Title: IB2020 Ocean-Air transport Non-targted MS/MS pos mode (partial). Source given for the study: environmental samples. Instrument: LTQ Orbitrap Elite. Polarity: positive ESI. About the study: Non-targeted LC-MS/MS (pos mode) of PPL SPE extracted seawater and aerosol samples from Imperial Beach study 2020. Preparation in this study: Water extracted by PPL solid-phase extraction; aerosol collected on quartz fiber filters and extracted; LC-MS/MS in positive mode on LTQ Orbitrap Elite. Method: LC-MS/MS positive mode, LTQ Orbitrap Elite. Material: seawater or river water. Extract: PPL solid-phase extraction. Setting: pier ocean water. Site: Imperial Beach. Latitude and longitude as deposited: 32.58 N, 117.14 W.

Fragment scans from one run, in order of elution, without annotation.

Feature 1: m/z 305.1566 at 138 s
97.0044/3; 111.0201/4; 144.0758/1; 191.0826/1; 195.0775/4; 209.0928/2; 243.1143/1; 245.0912/1; 259.1095/2; 259.1436/16; 260.1281/1; 261.0877/1; 261.1227/1; 263.1031/2; 273.0878/1; 273.1230/1; 277.1177/2; 287.0664/1; 287.1021/7; 287.1381/4; 288.0867/1; 305.1525/100

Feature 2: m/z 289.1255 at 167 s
173.0965/1; 201.0912/1; 215.0700/1; 215.0889/1; 215.1072/1; 229.1365/1; 243.1044/1; 243.1126/1; 245.1283/3; 257.0934/1; 257.1295/1; 261.0897/1; 261.1261/1; 271.0729/1; 271.1074/17; 271.1473/2; 289.1224/100

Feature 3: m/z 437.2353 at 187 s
286.1792/1; 375.1952/1; 391.1899/1; 419.1430/1; 420.1183/1; 437.2386/100

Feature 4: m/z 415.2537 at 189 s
62.0188/29; 72.9197/30; 86.0959/67; 89.0593/100; 92.9066/31; 105.0588/29; 132.8523/36; 133.0853/91; 135.0388/34; 143.8535/31; 178.1739/31; 196.2526/32; 196.9255/31; 285.1904/64; 285.8243/32; 303.0768/35; 353.7497/31; 355.1230/30; 369.1398/54; 387.1160/36; 397.1377/86

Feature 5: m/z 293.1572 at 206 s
105.0331/4; 127.1305/1; 153.1098/2; 171.1204/88; 172.1237/6; 262.1065/1; 275.1462/5; 293.1567/100

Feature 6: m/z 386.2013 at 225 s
103.0382/10; 117.0540/29; 386.1974/100

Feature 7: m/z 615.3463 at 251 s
50.0135/2; 78.8861/2; 87.8884/2; 95.0490/2; 133.0365/2; 170.9659/2; 228.0087/2; 274.1439/2; 297.8213/2; 359.3958/3; 419.1902/2; 436.9037/2; 615.3468/100

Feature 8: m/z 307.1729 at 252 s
85.0835/1; 105.0331/1; 153.1098/2; 185.1359/100; 186.1392/8; 275.1464/1; 307.1724/67

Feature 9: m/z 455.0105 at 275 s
127.0380/21; 185.8403/13; 209.9072/20; 220.9535/100; 293.1917/14; 384.3702/15; 387.1518/13; 433.9836/13

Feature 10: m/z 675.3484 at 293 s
176.1063/28; 177.1102/4; 206.1171/4; 216.1003/1; 234.1116/3; 293.1490/1; 601.3456/23; 602.3494/11; 603.3535/2; 675.3459/100

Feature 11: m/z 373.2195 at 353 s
152.1423/4; 153.1467/3; 224.2002/11; 225.2036/12; 267.1372/3; 281.1519/3; 295.1313/3; 295.1661/3; 299.1275/3; 309.1476/3; 309.2229/4; 313.1086/3; 313.1429/6; 323.2407/3; 327.1576/5; 327.1937/3; 341.1393/3; 341.2500/10; 355.1522/7; 355.1892/5; 355.2677/8; 373.2202/100

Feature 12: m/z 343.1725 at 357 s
343.1714/100

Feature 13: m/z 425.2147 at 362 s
121.0998/3; 125.0587/4; 173.0950/4; 177.0896/4; 181.0851/3; 191.1050/4; 205.0843/4; 215.1056/3; 217.0844/4; 283.1318/3; 315.1206/4; 329.1356/5; 333.1288/6; 347.1496/6; 351.1638/5; 365.1617/5; 379.1937/7; 393.1483/10; 397.1985/4; 407.1518/4; 407.2156/3; 425.2169/100

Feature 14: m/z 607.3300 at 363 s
95.0490/2; 109.0647/2; 135.0817/2; 137.0594/3; 149.0590/2; 149.0958/2; 155.0703/2; 222.1695/2; 239.1437/2; 246.1199/2; 251.7959/2; 255.1393/4; 266.2297/2; 281.0009/2; 305.1598/2; 353.7279/2; 380.3641/2; 450.7621/2; 475.7146/2; 575.2137/4; 589.2339/5; 607.3311/100

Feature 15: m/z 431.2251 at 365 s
163.0739/2; 177.0898/2; 269.1158/2; 311.1255/2; 311.1631/2; 325.1779/2; 339.1561/2; 353.1361/2; 353.1728/3; 367.1866/3; 369.1653/2; 371.1465/3; 371.1848/2; 373.2177/2; 385.1617/2; 385.2015/3; 387.1762/3; 395.1836/2; 399.1401/2; 413.1492/3; 413.1965/5; 431.2189/100

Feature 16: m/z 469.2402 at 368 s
107.0852/1; 119.0852/1; 137.0958/1; 139.0752/1; 147.1165/1; 151.0751/1; 169.1009/1; 171.1163/1; 187.1112/1; 215.1068/1; 249.1118/1; 257.1174/1; 285.0626/2; 289.1895/1; 344.1852/1; 405.2026/1; 423.2149/1; 425.1848/1; 433.2342/1; 437.1843/1; 451.2133/2; 469.2409/100

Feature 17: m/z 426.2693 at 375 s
96.9549/23; 108.8580/24; 116.8814/24; 215.1270/100; 275.1075/44; 292.3367/25; 416.3666/24; 416.4222/27

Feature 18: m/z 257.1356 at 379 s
157.1010/1; 169.1007/2; 183.0793/1; 183.1160/2; 197.0951/3; 197.1310/4; 199.1101/1; 201.0898/1; 211.1107/3; 211.1474/3; 213.1263/1; 215.1055/3; 215.1420/1; 225.0909/1; 229.0833/2; 229.1189/4; 229.1562/2; 233.0375/1; 237.0278/1; 239.1048/3; 239.1426/3; 257.1333/100

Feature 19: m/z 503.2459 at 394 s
55.9097/1; 89.0592/1; 121.1011/1; 133.0858/1; 143.1179/1; 145.1009/1; 151.0747/1; 471.1588/1; 485.2158/1; 503.2445/100

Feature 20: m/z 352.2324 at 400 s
111.9583/11; 119.8729/11; 123.0796/14; 159.2092/12; 229.1414/35; 274.1474/21; 278.1004/33; 288.0838/22; 292.1172/14; 292.1516/19; 296.8613/13; 316.1898/21; 320.1113/41; 320.1467/46; 320.1844/24; 334.1693/14; 334.1997/26; 334.2359/18; 352.2277/100

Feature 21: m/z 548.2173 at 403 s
95.0855/1; 122.0958/33; 164.1058/7; 182.1168/100; 200.1284/2; 488.1916/4; 530.3432/1; 548.2155/9

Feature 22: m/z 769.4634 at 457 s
95.0487/1; 360.2781/1; 415.7233/1; 443.2362/1; 587.4896/1; 655.3942/1; 668.8339/1; 673.4164/3; 674.4053/2; 691.4287/11; 692.4319/8; 709.4391/41; 710.4424/32; 711.4390/1; 751.4473/5; 752.4541/3; 769.4605/100

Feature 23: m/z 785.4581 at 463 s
115.0693/2; 120.8350/2; 125.8773/2; 126.8502/2; 146.1933/2; 167.9548/2; 184.0722/4; 270.2771/2; 335.1035/2; 357.8407/3; 369.3167/2; 525.0379/2; 671.3945/4; 689.4117/12; 707.4229/32; 708.4221/4; 725.4337/76; 726.4411/10; 729.9387/2; 767.4427/13; 768.4374/3; 785.4568/100

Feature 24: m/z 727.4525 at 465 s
63.9789/1; 63.9832/1; 67.9383/1; 103.1076/1; 184.0736/2; 206.8600/1; 256.9736/1; 345.7178/1; 378.4485/1; 501.3240/1; 548.1526/1; 631.8194/1; 684.4815/1; 691.4182/2; 692.4226/1; 709.4391/12; 710.4471/4; 727.4496/100

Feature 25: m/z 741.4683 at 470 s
64.0029/1; 104.0870/1; 124.1160/1; 169.9740/1; 173.0513/1; 214.2468/3; 272.0949/1; 308.2205/2; 344.0139/1; 390.1711/1; 483.2459/1; 495.8736/1; 663.4272/3; 664.4257/3; 675.5341/1; 681.4428/16; 682.4472/22; 723.4543/4; 724.4470/1; 741.4648/100

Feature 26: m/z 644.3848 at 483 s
59.0492/2; 117.0540/32; 125.0960/2; 133.0853/1; 153.0907/1; 161.0797/3; 184.0737/2; 197.1172/2; 203.1281/1; 229.1424/100; 516.3516/15; 612.3783/1

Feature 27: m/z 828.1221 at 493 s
104.1064/3; 132.1012/10; 184.0725/3; 192.1218/6; 248.1479/3; 252.1434/1; 333.1759/3; 346.1842/9; 373.2067/4; 386.2164/4; 412.2332/2; 426.2462/1; 458.2719/1; 466.2774/10; 478.2769/1; 536.3190/100; 538.3346/34; 572.2963/4; 664.2299/4; 666.2440/2; 700.2099/2

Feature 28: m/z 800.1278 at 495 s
71.9438/1; 77.0609/1; 86.0956/4; 104.1063/23; 117.9358/1; 144.1016/2; 161.0587/2; 184.0724/65; 236.1476/6; 290.1578/2; 358.2231/2; 438.2804/7; 481.7936/1; 490.3131/20; 492.3330/5; 506.3123/6; 508.3241/100; 510.3398/27; 538.2809/1; 544.2989/5; 636.2328/7; 672.2054/5

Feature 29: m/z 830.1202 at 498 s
184.0731/1; 190.1066/2; 264.1437/1; 333.1771/2; 346.1841/8; 347.1903/2; 372.2001/1; 373.2081/4; 386.2152/4; 412.2305/2; 458.2726/1; 466.2776/11; 468.2846/2; 536.3194/100; 537.3231/4; 538.3314/52; 539.3361/1; 540.3414/7; 574.2942/6; 664.2285/4; 666.2444/3; 702.2054/4

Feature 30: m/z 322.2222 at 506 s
73.0821/19; 80.9647/19; 82.9632/31; 117.0539/100; 139.1119/44; 158.0613/19; 179.0366/25; 198.0182/21; 209.1657/22; 214.2467/22; 230.0037/19; 244.1038/21; 244.1436/35; 262.1492/24; 290.1795/21; 294.1569/34; 304.2271/22

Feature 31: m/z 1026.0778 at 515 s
104.1073/2; 132.1017/4; 165.9942/2; 184.0731/6; 190.1079/5; 270.3188/5; 320.1690/5; 361.2082/2; 374.2169/4; 400.2292/12; 403.2189/3; 482.2735/5; 526.4028/2; 536.3185/10; 569.7700/2; 606.3615/100; 608.3774/43; 642.3324/4; 734.2707/4; 736.2855/3; 770.2371/6; 968.9302/2

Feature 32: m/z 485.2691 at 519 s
95.0849/2; 109.1005/1; 121.0676/2; 139.0148/22; 177.0303/3; 195.0408/2; 201.0337/3; 211.2051/2; 213.0514/9; 229.2152/1; 285.2412/100; 286.2447/16; 405.2385/5; 485.2726/12

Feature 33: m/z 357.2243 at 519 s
151.0747/9; 159.1165/4; 161.0957/4; 229.1587/4; 231.1007/5; 255.1371/5; 283.0952/69; 283.1688/5; 283.2052/4; 287.1263/8; 297.1109/23; 297.1467/10; 297.1794/7; 301.1785/8; 311.1998/9; 325.1056/28; 325.1421/4; 325.1714/5; 339.1564/5; 339.1934/13; 339.2303/6; 357.2206/100

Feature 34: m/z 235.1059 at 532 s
111.0531/22; 151.0385/55; 152.0418/3; 235.1054/100

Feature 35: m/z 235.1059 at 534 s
111.0531/18; 151.0385/47; 152.0418/2; 235.1054/100

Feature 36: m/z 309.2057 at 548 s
57.0685/7; 133.1004/4; 161.0955/12; 169.0860/3; 175.1111/6; 179.1059/16; 193.1214/12; 199.1471/2; 203.1058/6; 207.1367/7; 217.1216/4; 221.1163/11; 235.1317/29; 235.1667/11; 249.1838/2; 253.1424/100; 259.1692/2; 273.1850/2; 277.1793/4; 281.1531/2; 291.1946/36; 309.2067/53

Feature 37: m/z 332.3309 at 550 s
91.0514/5; 91.0572/2; 119.0827/100; 119.0912/19; 136.1095/11; 156.1741/5; 158.1899/3; 184.2054/6; 186.2210/3; 192.1497/1; 212.2366/37; 214.2522/6; 220.1829/1; 240.2679/11; 314.2202/1

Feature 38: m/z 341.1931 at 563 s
71.0850/1; 81.0695/1; 83.0848/1; 85.1004/1; 95.0848/1; 109.1007/2; 123.1160/1; 253.1571/1; 267.1373/1; 267.1731/1; 281.1526/1; 281.1876/1; 295.1667/1; 295.2028/1; 296.2924/1; 309.1489/1; 309.1825/1; 313.1778/1; 323.1610/1; 323.1979/2; 323.2382/1; 341.1917/100

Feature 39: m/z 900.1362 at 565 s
132.1014/9; 190.1063/8; 192.1224/3; 248.1488/3; 264.1429/3; 320.1693/7; 360.2003/5; 374.2134/3; 400.2312/11; 426.2463/3; 440.2610/4; 494.3093/7; 520.3232/3; 572.3555/100; 573.3604/13; 574.3710/84; 575.3746/9; 576.3865/8; 608.3315/10; 610.3469/7; 736.2427/11; 738.2581/7

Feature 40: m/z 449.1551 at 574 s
81.0696/3; 95.0852/4; 109.1005/3; 123.1164/3; 136.9994/5; 145.1010/3; 155.0100/8; 189.0905/3; 211.0355/3; 313.2734/5; 365.0842/3; 367.1066/3; 369.2979/4; 383.0978/6; 403.1215/21; 406.1130/3; 408.1259/10; 421.1324/100; 426.1379/83; 444.1483/77; 445.1635/2; 449.1516/17

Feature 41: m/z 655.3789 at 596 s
184.0728/3; 323.0846/3; 367.1119/7; 411.1369/5; 425.3215/1; 455.1636/57; 456.1668/9; 469.3473/2; 473.1740/1; 487.3581/1; 513.3740/12; 514.3769/3; 549.3149/3; 557.3980/4; 575.4106/89; 576.4139/28; 637.3659/9; 638.3677/2; 655.3770/100

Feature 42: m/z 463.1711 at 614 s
83.0855/3; 95.0852/4; 107.0853/4; 109.1008/3; 119.0854/3; 121.1009/3; 123.1161/3; 131.0852/3; 135.1165/3; 137.0957/3; 139.1117/3; 145.1008/3; 173.0963/3; 175.1127/3; 379.1019/3; 397.1117/8; 403.2473/3; 417.1378/21; 422.1399/9; 435.1481/100; 440.1534/71; 458.1639/70

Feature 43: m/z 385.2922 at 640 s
384.1351/3; 384.2796/3; 384.3206/1; 385.1437/41; 385.2911/100

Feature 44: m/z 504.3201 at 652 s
73.8867/32; 75.9394/29; 75.9633/35; 89.0591/92; 133.0851/100; 150.1035/34; 172.0189/30; 182.7786/29; 193.0713/31; 224.9815/39; 292.7553/36; 294.2237/29; 310.3750/37; 333.8370/37; 400.1808/32; 420.4915/38; 497.7384/39; 504.3145/74

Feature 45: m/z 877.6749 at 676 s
375.1985/3; 595.4071/1; 877.6708/100

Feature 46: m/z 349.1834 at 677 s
348.0552/3; 348.1465/1; 349.0639/25; 349.1510/5; 349.1825/100

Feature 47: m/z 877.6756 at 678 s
375.1978/5; 376.2020/1; 877.6688/100

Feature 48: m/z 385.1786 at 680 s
383.9993/1; 384.1344/2; 384.3259/1; 384.4181/1; 385.1362/36; 385.1804/100; 385.2517/3; 385.2913/29

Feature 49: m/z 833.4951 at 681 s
51.9400/1; 54.9798/1; 55.0290/1; 87.9269/1; 117.9139/1; 202.1888/2; 206.0134/2; 279.0495/2; 331.1717/29; 397.4633/1; 441.8429/2; 463.9993/2; 484.1960/1; 538.8113/2; 555.2197/5; 605.2300/2; 630.9189/2; 662.5123/1; 716.0078/2; 774.9023/2; 806.1063/2; 833.4915/100

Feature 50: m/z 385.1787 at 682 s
384.0000/1; 384.1348/2; 384.3266/2; 384.4175/1; 385.1346/33; 385.1796/100; 385.2905/25

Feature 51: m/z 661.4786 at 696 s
279.0592/8; 337.2706/2; 381.2975/1; 399.3065/35; 461.2586/1; 479.2726/100; 480.2749/2

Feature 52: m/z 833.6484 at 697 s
70.0885/1; 481.1281/1; 555.2143/1; 556.2172/1; 833.6444/100

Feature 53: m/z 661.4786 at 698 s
279.0595/8; 297.0717/1; 337.2695/2; 399.3069/38; 400.3120/1; 405.2237/2; 479.2731/100; 480.2769/4; 489.3537/3

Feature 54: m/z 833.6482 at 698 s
476.0252/1; 833.6445/100

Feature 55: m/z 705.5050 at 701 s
100.1121/2; 115.0866/2; 144.1018/1; 323.0854/42; 324.0904/1; 341.0966/2; 381.2958/4; 425.3203/2; 443.3328/71; 444.3375/5; 448.3060/1; 456.3666/1; 474.3759/3; 505.2862/4; 523.2986/100; 524.3003/7; 705.4956/60

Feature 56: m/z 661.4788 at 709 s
279.0591/7; 337.2719/2; 399.3060/30; 405.2232/2; 479.2723/100; 480.2734/1; 489.3525/3; 661.4734/41

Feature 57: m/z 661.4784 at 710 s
279.0593/8; 337.2704/1; 381.2952/1; 399.3066/31; 405.2230/1; 479.2727/100; 480.2735/2; 489.3532/3; 661.4738/42

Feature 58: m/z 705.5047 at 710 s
144.1017/1; 323.0855/40; 342.2834/1; 381.2988/4; 398.8008/1; 443.3327/69; 444.3351/3; 448.3069/2; 456.3641/1; 457.3717/1; 466.3168/2; 474.3749/2; 475.3810/1; 505.2946/4; 523.2987/100; 524.3007/4; 630.0825/1; 679.6844/1; 705.4968/71

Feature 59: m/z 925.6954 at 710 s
74.0830/1; 83.9139/1; 162.9902/1; 323.0865/2; 356.8453/1; 367.1121/2; 394.4237/1; 455.1656/2; 473.4606/1; 493.0993/1; 499.1913/2; 539.7689/1; 556.4929/1; 557.3906/1; 619.4357/3; 632.6847/1; 663.4583/3; 664.4574/1; 774.8615/1; 828.7429/2; 919.8259/1; 925.6926/100

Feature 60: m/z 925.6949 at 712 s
51.9230/1; 54.0310/1; 89.8941/1; 97.9746/1; 100.8583/1; 127.1187/1; 189.8848/1; 306.9294/1; 367.1102/2; 396.8263/1; 397.9819/1; 411.1353/2; 418.7986/1; 457.1795/1; 477.0654/1; 499.1901/2; 575.4157/1; 603.2585/1; 619.4294/3; 638.0867/1; 663.4473/3; 925.6914/100
